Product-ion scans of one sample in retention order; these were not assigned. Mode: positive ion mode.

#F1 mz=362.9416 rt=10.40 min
# m/z,Height
90.9783,212
123.0427,212
123.0838,172
137.0572,215
158.9634,482
159.9640,200
185.1109,172
195.1075,180
220.1743,172
226.9500,310
243.1173,180
271.1516,172
291.1593,200
303.1538,294
347.2150,204
361.1585,270
361.2278,956
361.2705,999

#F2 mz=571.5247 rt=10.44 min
# m/z,Height
107.0836,259
192.0748,231
197.1531,240
206.9441,231
259.1761,245
289.1855,264
335.3229,316
371.1711,250
421.8599,245
445.3552,245
467.1658,268
467.2648,235
473.4282,235
535.2356,268
552.4835,240
569.2941,410
569.4277,306
569.4890,999

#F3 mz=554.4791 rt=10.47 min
# m/z,Height
171.1172,547
218.9236,427
254.2832,779
334.3050,465
400.3602,377
418.3326,402
490.4474,534
491.4466,427
508.4439,459
518.4198,402
536.4375,584
551.3368,999
551.4246,452
551.5712,427
552.3459,396
552.4040,559
552.4438,446
552.6110,496

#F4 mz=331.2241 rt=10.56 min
# m/z,Height
112.9508,653
125.0535,884
150.0836,845
168.1686,576
184.1007,538
197.1324,769
235.1502,942
240.2559,845
253.2997,788
261.1361,576
273.1327,999
273.1721,884
275.1311,980
329.1889,692
329.2655,942

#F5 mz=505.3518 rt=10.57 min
# m/z,Height
107.9663,388
108.0821,348
123.0718,342
184.8874,559
207.1090,407
209.1534,401
233.1006,342
235.1366,388
284.2916,493
301.1549,329
371.1656,342
415.2487,335
443.3516,348
492.5313,342
503.3171,447
503.3711,723
503.4024,999
503.4496,421

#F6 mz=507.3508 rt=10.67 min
# m/z,Height
45.9308,127
97.0996,125
177.0862,132
240.1096,121
254.2890,127
258.2798,217
286.3119,168
292.3655,125
293.1420,168
299.1049,127
370.2933,145
492.5442,183
504.3027,139
504.5158,136
505.2808,170
505.3330,999
505.4280,159
505.5178,121

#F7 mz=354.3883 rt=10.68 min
# m/z,Height
102.0936,688
107.0840,571
121.1069,830
123.0430,778
123.1171,623
149.0991,558
150.0850,545
150.1265,558
151.1525,675
218.1827,558
219.1127,714
256.2662,714
284.2931,999
287.1694,649
298.3217,584
336.3660,778
337.3865,584
340.2661,584

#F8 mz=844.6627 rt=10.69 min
# m/z,Height
171.1021,213
226.9507,205
285.0518,217
286.3133,217
337.0977,196
432.9216,410
457.2445,209
494.5710,999
495.5791,326
498.9129,205
559.5012,196
575.4698,196
711.1066,255
757.5522,314
841.6810,263
842.5800,263
842.6597,339
842.6746,255

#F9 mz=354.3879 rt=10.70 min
# m/z,Height
54.9961,527
95.0824,505
97.0997,606
111.1188,505
145.1061,505
158.9650,550
159.1770,539
159.8783,505
182.0500,505
193.1192,662
215.1121,561
256.1605,516
281.2999,572
284.2983,494
292.2130,673
298.3139,774
336.3549,920
337.3721,999

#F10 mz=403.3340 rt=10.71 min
# m/z,Height
124.0506,721
128.9530,658
135.0005,923
161.0583,607
205.1160,645
236.1461,683
247.2059,594
251.1205,658
255.1558,873
275.1317,620
303.1534,683
305.2119,759
315.2271,620
317.2038,999
345.1622,632
387.1773,620
401.2635,733
401.2990,683

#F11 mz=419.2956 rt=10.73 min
# m/z,Height
141.0513,509
177.0939,529
177.1204,500
185.0587,509
237.1146,500
279.1532,509
296.1788,489
309.1317,479
309.9616,500
317.1584,859
361.2787,509
369.6916,669
401.2267,849
405.1725,479
417.1888,509
417.2467,679
417.2932,999
417.3782,909

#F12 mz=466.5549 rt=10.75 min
# m/z,Height
109.1012,787
123.0770,712
133.0923,637
137.0594,674
185.1214,687
195.0683,649
200.1914,624
268.1313,637
270.3161,674
277.1390,737
295.0913,762
345.2692,674
347.2173,624
363.2647,612
408.2361,624
463.3030,737
463.3511,999
464.3025,824

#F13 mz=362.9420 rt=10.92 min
# m/z,Height
89.9618,122
90.9812,104
123.0463,108
158.9639,656
178.0947,133
220.1361,126
226.9492,162
233.1238,101
275.1650,162
302.1288,117
303.1987,120
305.1438,198
305.2087,106
306.2144,106
335.7211,133
360.2840,115
361.2343,395
361.2746,999

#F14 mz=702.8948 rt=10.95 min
# m/z,Height
149.0910,102
158.9645,106
226.9506,999
227.9553,213
294.9348,116
350.1729,104
362.9291,213
375.2556,126
419.2815,166
494.5699,133
637.3865,113
699.3774,171
699.4706,156
699.5626,195
699.5886,149
700.5588,129
700.5958,209
700.6774,136

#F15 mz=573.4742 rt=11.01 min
# m/z,Height
105.0686,87
210.0913,96
226.9487,144
235.1323,87
285.1147,93
317.2159,84
325.1237,105
363.2913,100
401.2966,98
403.3527,85
515.3798,96
516.3325,89
535.2261,91
546.4879,89
570.3224,100
571.3717,160
571.5038,999
571.6082,94

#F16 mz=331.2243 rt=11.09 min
# m/z,Height
124.0790,641
129.9852,754
147.8396,829
175.1445,622
193.1516,848
217.0892,754
226.0269,848
230.1148,622
248.1572,999
255.1571,565
259.1467,509
268.2935,698
275.1406,735
275.1637,716
295.3504,490
315.0528,716
315.1835,791
329.1800,509

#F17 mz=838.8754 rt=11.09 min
# m/z,Height
158.9605,111
191.1408,131
226.9500,482
259.1243,115
275.1571,109
294.9456,160
333.1316,111
362.9243,921
369.0221,124
430.9123,999
432.9026,151
434.9798,118
494.5668,135
495.5738,118
498.9022,222
568.8835,111
634.8550,166
821.6489,115

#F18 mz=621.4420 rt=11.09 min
# m/z,Height
119.0821,538
123.0380,571
144.0764,538
180.8402,692
182.1944,538
191.0633,582
226.9525,912
258.2759,604
273.1665,889
335.1945,571
505.3682,659
546.4616,582
548.4656,735
551.3594,582
618.4894,549
619.3755,780
619.4436,823
619.4838,999

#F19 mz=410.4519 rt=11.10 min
# m/z,Height
69.0592,218
94.0775,200
107.9750,275
111.1205,195
158.1525,999
163.1560,195
195.1484,253
197.1079,213
277.1482,204
284.1133,195
318.2475,204
323.1055,204
345.1536,226
355.1947,218
360.3032,200
369.2325,191
371.1704,391
407.2543,200

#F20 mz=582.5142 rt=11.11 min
# m/z,Height
158.9629,308
226.9504,629
256.2691,311
282.3140,653
286.3096,259
348.3540,370
362.3426,999
391.3451,757
392.3453,377
413.3649,308
432.4120,245
498.4266,325
536.4858,280
537.5808,342
546.4695,266
554.5072,315
564.4730,315
566.4859,460

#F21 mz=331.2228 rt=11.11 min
# m/z,Height
91.0543,695
119.0891,768
121.0564,608
133.0995,406
136.0851,464
144.9625,145
147.1127,637
148.0993,623
215.1357,608
237.0820,464
240.2676,536
245.1949,449
265.2066,999
273.1744,550
275.1254,536
290.0872,449
311.1240,507
319.1586,507

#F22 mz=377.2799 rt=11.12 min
# m/z,Height
107.0900,288
107.9693,300
111.0812,300
125.0859,276
132.0430,253
133.1054,300
158.9713,411
175.9523,294
183.1313,311
195.0854,270
242.9220,270
263.1621,270
305.1616,288
309.1380,253
319.1578,270
348.7737,341
375.1598,259
375.2517,999

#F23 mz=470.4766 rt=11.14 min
# m/z,Height
102.0550,395
116.0679,705
172.1167,852
179.1109,472
191.1717,380
280.2931,542
296.3250,852
298.3106,999
309.1697,395
319.1873,387
321.1211,418
340.3246,937
341.3169,434
358.3321,527
415.3539,387
428.3163,480
467.5455,441
468.5384,472

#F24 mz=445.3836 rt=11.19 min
# m/z,Height
107.9647,614
123.0414,650
176.1127,602
178.9822,578
207.1041,999
229.1076,590
259.1244,566
263.1771,602
273.1673,578
279.1567,650
320.2071,638
388.2107,578
389.3174,566
391.1929,602
399.2415,566
443.2747,854
443.2993,590
443.3352,614

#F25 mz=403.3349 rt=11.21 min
# m/z,Height
107.0463,489
123.0356,469
123.0811,448
136.0473,530
139.0726,489
177.0621,550
203.0867,510
217.0687,479
219.0678,448
261.1467,510
263.1640,714
269.0780,448
323.6638,489
339.1343,601
344.2261,479
345.1996,550
360.1597,469
401.3002,999

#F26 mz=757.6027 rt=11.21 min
# m/z,Height
141.0891,217
189.1724,240
193.0797,245
223.9520,236
226.9507,372
261.1628,231
385.9041,245
422.9102,240
430.9264,316
449.2291,221
494.5684,707
557.0806,240
664.1724,221
691.5420,231
693.6271,236
754.6490,372
755.4780,297
755.6158,999

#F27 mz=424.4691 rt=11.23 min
# m/z,Height
109.0968,574
123.1121,537
147.1097,574
161.0881,549
172.1662,999
180.0782,749
183.0767,587
200.2003,999
206.2514,562
228.2290,537
228.2528,587
251.1228,549
259.2782,687
288.1231,537
301.1768,599
324.1941,587
386.1859,587
422.2967,612

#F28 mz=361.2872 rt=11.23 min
# m/z,Height
123.0414,382
124.0857,686
137.0917,374
158.9619,999
177.0568,452
189.0986,452
190.9836,425
191.0716,425
201.0311,425
226.9436,408
249.0800,443
275.1539,443
288.1535,443
301.1458,538
303.1449,417
305.2213,434
340.3708,400
359.2263,382

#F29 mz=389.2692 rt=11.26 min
# m/z,Height
149.1060,649
185.8263,587
215.1208,999
223.0987,587
235.1356,587
242.1684,686
259.1348,649
273.1444,762
279.1475,612
301.2192,562
308.2899,662
323.2139,649
327.1872,587
341.1985,612
344.7962,587
345.1992,562
377.9162,762
387.2406,587

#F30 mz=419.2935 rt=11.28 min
# m/z,Height
108.0499,467
156.0064,524
160.1328,426
179.0708,418
193.0837,516
196.1013,377
205.1133,385
217.0502,393
276.1232,426
280.3096,401
284.2991,442
361.2226,491
375.2322,664
416.4494,672
417.2315,983
417.2612,999
417.2972,549
417.4288,516

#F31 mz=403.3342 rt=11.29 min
# m/z,Height
123.1148,716
192.1055,716
233.1207,775
234.1246,701
251.1238,641
273.1579,790
275.1558,686
284.7994,686
313.2022,924
317.2043,999
317.2466,760
333.1912,701
345.1219,656
345.1680,969
345.2254,671
348.2658,686
388.1299,730
394.9353,686

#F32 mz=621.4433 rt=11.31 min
# m/z,Height
107.0834,156
123.0791,173
165.1630,163
179.0168,177
191.1019,170
213.0090,156
219.1706,156
226.9532,285
282.3382,163
335.2203,160
347.1795,163
363.1805,248
369.2097,184
517.2318,173
520.5973,231
578.3423,238
605.3916,160
619.4009,999

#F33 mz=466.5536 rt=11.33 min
# m/z,Height
99.1203,475
109.1011,417
121.0998,401
121.1173,401
135.1089,434
158.9649,417
179.1022,426
195.0953,393
267.1509,385
313.1591,450
329.1734,393
337.1845,393
371.2935,426
384.1083,393
409.2215,377
463.3003,729
464.1967,401
464.3050,999

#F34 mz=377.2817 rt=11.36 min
# m/z,Height
125.0214,588
149.0990,698
153.0498,629
165.0818,602
173.0223,602
195.1354,616
209.0746,588
249.1407,629
249.1879,643
253.1402,712
263.1233,561
264.1639,643
269.2084,629
300.1290,616
317.1725,876
334.1948,629
359.2654,780
375.2352,999

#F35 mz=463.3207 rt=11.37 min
# m/z,Height
121.0231,377
135.1181,385
159.1113,393
193.0815,582
203.0994,385
206.0458,377
207.0928,598
219.0823,425
249.1776,723
347.2576,503
355.9984,456
399.2413,464
400.3691,385
401.3000,425
461.2790,999
461.3212,543
461.3332,622
461.3604,566

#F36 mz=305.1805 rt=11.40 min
# m/z,Height
107.9563,768
111.0743,845
122.0959,865
126.9755,941
190.0795,730
193.1210,768
212.2308,519
213.1045,884
250.1834,807
261.1818,615
276.1052,634
302.2758,711
303.1812,999

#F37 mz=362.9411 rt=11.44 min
# m/z,Height
158.9643,203
161.0527,91
192.7895,84
226.9498,240
235.0847,88
242.1335,95
249.1815,124
251.0975,84
252.1205,86
262.1190,90
295.1203,118
301.0939,91
345.1611,147
360.1900,93
360.2490,102
361.1571,163
361.2261,368
361.2667,999

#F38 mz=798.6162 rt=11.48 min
# m/z,Height
136.1107,999
138.0887,340
158.9661,775
195.1014,434
226.9521,449
279.2068,348
311.0036,355
353.0191,376
362.9282,536
383.1819,442
395.7652,442
410.4544,348
430.9122,688
443.2426,376
508.5825,659
795.5361,376
795.7066,536
796.6536,376

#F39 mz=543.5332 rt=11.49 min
# m/z,Height
93.0726,283
123.0769,279
136.1102,336
139.0189,240
153.1577,245
163.0724,283
200.9515,274
269.9888,269
274.2439,240
277.1488,307
307.1896,255
360.0924,250
455.9413,250
486.3343,312
502.7863,245
541.2992,500
541.4234,619
541.4957,999

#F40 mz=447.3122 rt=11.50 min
# m/z,Height
106.9507,331
178.9920,387
180.9860,481
188.9806,506
209.0798,325
309.1393,312
315.2513,306
319.1646,350
319.1844,418
331.1988,325
347.1429,356
351.1856,331
353.2400,500
387.3177,331
444.3386,406
445.2869,799
445.3214,712
445.3636,999

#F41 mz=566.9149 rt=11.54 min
# m/z,Height
123.0432,83
158.9639,364
181.1167,76
207.1695,76
226.9505,999
227.9518,118
254.2850,96
281.1465,74
283.3220,92
284.2943,169
473.3821,74
500.3313,81
563.3795,141
564.3174,143
564.3729,201
564.4789,269
564.6200,96
565.3716,119

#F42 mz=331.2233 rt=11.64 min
# m/z,Height
102.0502,439
119.0796,711
123.1183,681
137.0936,727
138.1022,348
175.0756,802
177.0961,454
193.0820,575
228.1709,439
240.2628,454
241.8295,681
261.1461,999
311.0410,727
329.1143,560
329.1821,636

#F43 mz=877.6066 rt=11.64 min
# m/z,Height
189.1337,62
212.1140,138
213.1139,118
215.0890,112
215.1237,999
217.1027,531
226.9481,277
227.9575,71
286.3042,60
361.2778,68
430.9068,68
494.6014,78
495.3276,62
498.9026,84
508.5847,60
595.3582,64
667.3754,64
685.4642,63

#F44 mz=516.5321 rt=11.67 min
# m/z,Height
111.1158,494
114.8988,505
123.1125,536
124.0850,547
127.0064,547
174.9435,568
226.9411,505
233.1884,536
282.8887,505
321.2354,547
334.2097,526
387.2092,526
429.2861,778
457.2866,526
513.3810,599
514.3523,789
514.4561,663
514.5279,999

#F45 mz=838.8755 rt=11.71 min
# m/z,Height
161.0874,130
175.1254,188
186.1263,100
208.1041,98
216.9271,106
221.0979,102
226.9500,515
294.9381,460
297.1821,106
320.1559,104
362.9223,797
396.3137,100
430.9093,999
431.2047,104
431.9170,160
498.8972,134
508.5762,128
566.8857,102

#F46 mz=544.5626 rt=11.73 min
# m/z,Height
146.1713,882
193.0812,999
209.0409,636
226.9492,986
259.0208,636
305.1744,740
307.2118,960
333.2801,623
387.2535,662
394.1804,610
398.3921,753
435.2723,701
441.3352,610
500.0996,766
512.3111,636
513.3207,636
541.4885,727
542.3319,623

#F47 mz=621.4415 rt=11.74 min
# m/z,Height
95.0486,378
124.1138,370
158.9587,440
169.0445,417
193.0704,370
226.9503,999
232.0924,417
253.0871,488
284.2863,417
322.1278,409
357.3041,401
490.2099,378
497.3083,393
520.5854,433
522.6057,401
598.6147,386
618.5262,401
619.3813,755

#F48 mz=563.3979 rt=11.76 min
# m/z,Height
158.9637,353
182.1834,102
226.9508,999
254.2820,106
282.3163,188
284.2891,167
285.2951,169
319.2705,111
419.3481,100
494.3187,100
498.3716,100
504.3479,106
560.4379,127
561.3270,140
561.3645,223
561.4050,213
561.4370,131
561.4578,142

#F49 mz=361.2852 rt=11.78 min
# m/z,Height
51.9932,355
117.0948,282
123.0771,290
151.8307,297
158.9653,999
178.9933,282
219.8494,304
225.1069,319
237.1123,246
238.1432,304
247.0963,275
291.1115,282
293.1424,384
301.1531,297
313.1913,253
320.9349,340
343.1461,268
359.2106,405

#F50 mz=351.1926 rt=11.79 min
# m/z,Height
117.0711,339
121.0978,339
123.0837,314
124.1215,438
175.1082,371
223.1701,429
231.1251,347
235.1271,330
250.1215,330
256.1604,330
263.1552,363
279.0876,330
293.1853,438
308.1570,347
327.9472,405
349.1706,999
349.1945,322
351.1907,512

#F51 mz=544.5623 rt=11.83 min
# m/z,Height
122.0939,554
147.0548,587
149.1033,554
153.0517,673
181.0759,749
200.1207,554
219.0262,619
236.1442,673
291.1617,576
302.0861,630
477.3990,597
485.3957,999
486.0661,652
487.4229,565
527.4458,608
541.3405,608
541.4394,760
542.5067,695

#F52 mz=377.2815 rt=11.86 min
# m/z,Height
107.9721,647
125.0168,444
165.0485,398
169.0486,426
221.0819,398
224.0929,435
236.1266,416
248.1394,407
261.1509,435
277.1493,416
307.1448,426
317.2120,518
317.2411,407
319.1512,592
319.1877,999
357.1954,462
375.1690,435
375.2450,888

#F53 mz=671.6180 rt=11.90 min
# m/z,Height
158.9629,375
226.9498,844
253.1364,389
283.2644,602
311.2907,573
329.1049,375
361.2415,382
379.2500,389
430.8987,522
430.9386,411
556.5369,397
583.5871,573
658.5892,411
669.4066,903
669.4809,433
669.5122,624
669.5742,999
669.9620,500

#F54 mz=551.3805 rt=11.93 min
# m/z,Height
163.1387,317
189.9376,347
189.9870,323
198.9937,323
217.2013,341
250.1813,294
254.2821,558
255.2876,353
268.2768,370
279.1574,306
282.3154,564
492.5494,999
506.5647,476
533.2896,294
534.5286,300
549.3419,511
549.3771,353
549.4370,394

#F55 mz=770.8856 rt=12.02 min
# m/z,Height
157.1161,168
226.9505,999
227.9437,171
235.1261,247
309.1240,147
362.9223,852
371.2103,147
421.8867,168
430.9078,803
468.4390,296
498.8970,162
522.5961,174
543.5115,202
613.4775,159
641.5865,293
767.4884,199
767.6482,257
768.5755,162

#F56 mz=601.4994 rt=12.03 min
# m/z,Height
121.0577,247
123.0394,278
132.1130,288
226.9472,999
275.1928,263
279.1460,273
291.1405,273
330.1732,263
349.2398,319
353.1955,258
375.1758,258
389.3007,263
431.3956,360
542.3707,283
599.4169,371
599.4866,288
599.5298,448
601.4974,644

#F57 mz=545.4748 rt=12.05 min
# m/z,Height
137.0621,226
203.0228,222
205.0405,240
253.1066,218
265.1364,218
268.1167,253
292.2245,222
305.1981,218
319.2201,249
333.2068,218
338.2761,209
339.1432,226
405.2913,222
485.4027,226
527.3688,231
527.4338,218
542.4277,346
543.4200,999

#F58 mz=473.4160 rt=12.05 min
# m/z,Height
116.0488,820
117.9031,505
125.0471,526
133.0984,515
135.0027,873
172.1175,999
191.0737,536
193.0856,641
205.0063,526
249.1451,631
253.0939,484
305.2550,484
347.1855,547
403.2703,505
413.2465,484
417.3199,589
417.3503,484
439.2228,557

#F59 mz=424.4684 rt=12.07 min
# m/z,Height
97.0624,384
125.0589,384
150.0649,295
172.1663,999
193.0856,339
207.1388,288
214.2252,282
219.1473,327
228.2256,506
237.1028,275
251.1011,307
279.1537,282
281.1058,352
358.2215,365
359.2544,288
373.1676,307
399.3330,307
422.2050,301

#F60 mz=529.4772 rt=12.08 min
# m/z,Height
165.0881,460
247.1710,331
249.1086,366
271.1772,359
277.1306,403
303.2568,338
305.1696,374
327.0842,331
331.2561,352
441.3452,352
471.3233,381
471.3781,345
473.3899,345
525.1296,366
526.3951,359
526.5953,352
527.3032,431
527.4462,999

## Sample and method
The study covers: Acropora, Porites
Acquired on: maXis
Study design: Coral holobionts on remote reef islands were sampled along transects across the interface with competing algae or other corals. Samples A to E run from coral, through the interaction zone, into the competitor. The study tests how self versus non-self interactions change the coral metabolome.
This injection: material: coral or algae tissue disc; setting: Starbuck island; method: maXis qTOF positive mode; transect sample: E; extract: 70% methanol
Title: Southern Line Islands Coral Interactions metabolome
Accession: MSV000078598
